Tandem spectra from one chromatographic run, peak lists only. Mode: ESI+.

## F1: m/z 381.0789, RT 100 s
    139.1123[5%]
    181.0501[5%]
    186.8864[5%]
    195.9658[6%]
    201.0120[6%]
    208.9474[6%]
    211.9809[6%]
    217.9522[6%]
    219.0282[8%]
    233.8861[8%]
    246.8246[5%]
    260.8671[7%]
    267.0898[7%]
    274.9166[5%]
    345.2857[6%]
    381.0816[100%]

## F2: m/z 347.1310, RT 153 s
    45.0330[10%]
    59.0601[9%]
    70.0352[11%]
    85.0380[7%]
    86.0313[9%]
    111.0462[9%]
    121.0648[11%]
    128.0650[6%]
    146.0517[8%]
    146.1016[8%]
    147.0441[13%]
    151.0724[15%]
    185.1317[13%]
    210.0575[11%]
    241.1409[12%]
    249.9967[7%]
    251.1668[6%]
    253.0353[9%]
    255.0939[9%]
    271.1142[12%]
    284.0860[9%]
    293.1003[11%]
    302.1036[10%]
    347.1299[100%]

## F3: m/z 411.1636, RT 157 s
    84.0785[11%]
    91.0544[5%]
    125.0608[7%]
    177.1097[9%]
    198.1144[5%]
    215.1249[6%]
    246.7695[13%]
    331.1498[7%]
    351.1750[7%]
    381.1169[7%]
    409.1856[19%]
    411.1615[100%]

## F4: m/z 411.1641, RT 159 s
    45.0416[7%]
    89.0590[6%]
    95.0114[9%]
    95.0838[12%]
    164.0428[10%]
    191.0818[6%]
    251.0840[7%]
    257.0403[8%]
    265.8050[10%]
    339.1797[6%]
    362.1927[9%]
    391.3480[6%]
    399.4121[11%]
    409.1858[6%]
    411.1623[100%]

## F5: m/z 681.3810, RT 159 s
    177.1100[7%]
    207.0699[6%]
    211.0223[4%]
    252.1676[6%]
    259.0837[7%]
    267.1579[12%]
    378.2116[5%]
    393.1867[6%]
    493.3284[7%]
    496.2145[7%]
    499.2845[5%]
    502.3206[5%]
    507.0901[9%]
    516.3035[5%]
    518.3254[20%]
    518.5552[5%]
    519.3266[17%]
    520.3476[5%]
    521.3416[6%]
    561.3398[6%]
    585.2123[4%]
    650.3672[6%]
    679.3654[21%]
    681.3849[100%]

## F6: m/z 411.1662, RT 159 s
    45.0343[11%]
    67.0556[7%]
    109.0258[8%]
    149.0253[6%]
    150.0895[5%]
    185.1366[11%]
    277.1131[6%]
    329.0683[7%]
    383.2046[6%]
    395.3087[6%]
    409.1803[13%]
    411.1627[100%]

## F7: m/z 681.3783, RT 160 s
    91.0449[12%]
    167.1044[12%]
    168.1125[5%]
    177.1021[7%]
    209.1166[7%]
    210.1221[5%]
    241.0484[4%]
    281.1812[4%]
    309.1327[8%]
    347.0072[5%]
    347.0942[6%]
    409.9677[4%]
    415.2462[4%]
    451.1387[5%]
    451.8691[8%]
    494.2326[5%]
    507.2454[4%]
    517.3081[5%]
    518.3242[19%]
    519.3289[29%]
    520.3377[8%]
    521.2670[5%]
    521.3441[6%]
    650.3613[5%]
    663.2746[6%]
    679.2275[6%]
    679.2937[5%]
    679.3625[15%]
    681.3850[100%]

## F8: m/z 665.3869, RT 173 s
    95.0441[6%]
    167.1215[8%]
    249.1460[6%]
    259.0766[6%]
    338.2341[11%]
    347.0955[7%]
    351.2450[7%]
    383.1458[6%]
    419.2169[6%]
    446.2396[4%]
    450.8221[8%]
    485.3199[8%]
    495.2585[10%]
    502.3257[51%]
    502.4089[5%]
    503.1389[7%]
    503.3304[33%]
    504.3402[26%]
    505.3527[8%]
    506.3520[5%]
    519.7470[7%]
    521.2534[11%]
    551.3379[10%]
    570.8577[7%]
    604.9457[7%]
    637.3146[7%]
    665.3903[100%]

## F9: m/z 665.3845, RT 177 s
    175.0958[11%]
    193.0882[9%]
    207.1566[7%]
    226.9467[8%]
    231.1006[7%]
    273.2860[8%]
    303.1531[7%]
    308.8430[9%]
    337.2319[6%]
    345.2100[7%]
    347.0901[12%]
    455.3087[4%]
    502.3224[31%]
    503.3291[20%]
    504.3380[18%]
    504.4104[6%]
    505.3410[4%]
    507.0577[9%]
    553.2850[7%]
    606.8397[8%]
    663.2938[8%]
    663.4088[7%]
    665.3879[100%]

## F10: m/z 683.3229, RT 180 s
    89.0584[5%]
    91.0654[7%]
    164.9202[11%]
    346.9518[7%]
    347.0945[100%]
    348.1011[11%]
    349.0998[5%]
    350.1030[6%]
    359.2208[19%]
    369.0015[8%]
    393.0496[9%]
    519.3051[8%]
    570.0619[5%]
    611.3105[14%]
    663.0916[5%]
    665.1047[8%]
    681.3121[14%]
    681.3832[8%]
    683.3283[88%]

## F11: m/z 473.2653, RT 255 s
    45.0500[9%]
    59.0609[100%]
    155.1446[10%]
    205.1657[8%]
    243.1099[6%]
    315.1965[10%]
    326.0336[5%]

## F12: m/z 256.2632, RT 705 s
    57.0700[18%]
    67.0545[6%]
    71.0497[7%]
    74.0601[11%]
    79.0524[8%]
    87.9613[5%]
    88.0804[9%]
    95.0721[5%]
    102.0920[13%]
    123.1156[8%]
    186.1823[6%]
    219.0395[8%]
    256.2605[100%]

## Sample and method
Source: Nepenthes x ventrata
Acquired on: Bruker Daltonics maXis series
Material: leaf blade
Treatment: untreated (no prey)
Extract: non-polar (MTBE)
Method: diluted 1:10 injection, positive mode
Time: 72 h
Dataset: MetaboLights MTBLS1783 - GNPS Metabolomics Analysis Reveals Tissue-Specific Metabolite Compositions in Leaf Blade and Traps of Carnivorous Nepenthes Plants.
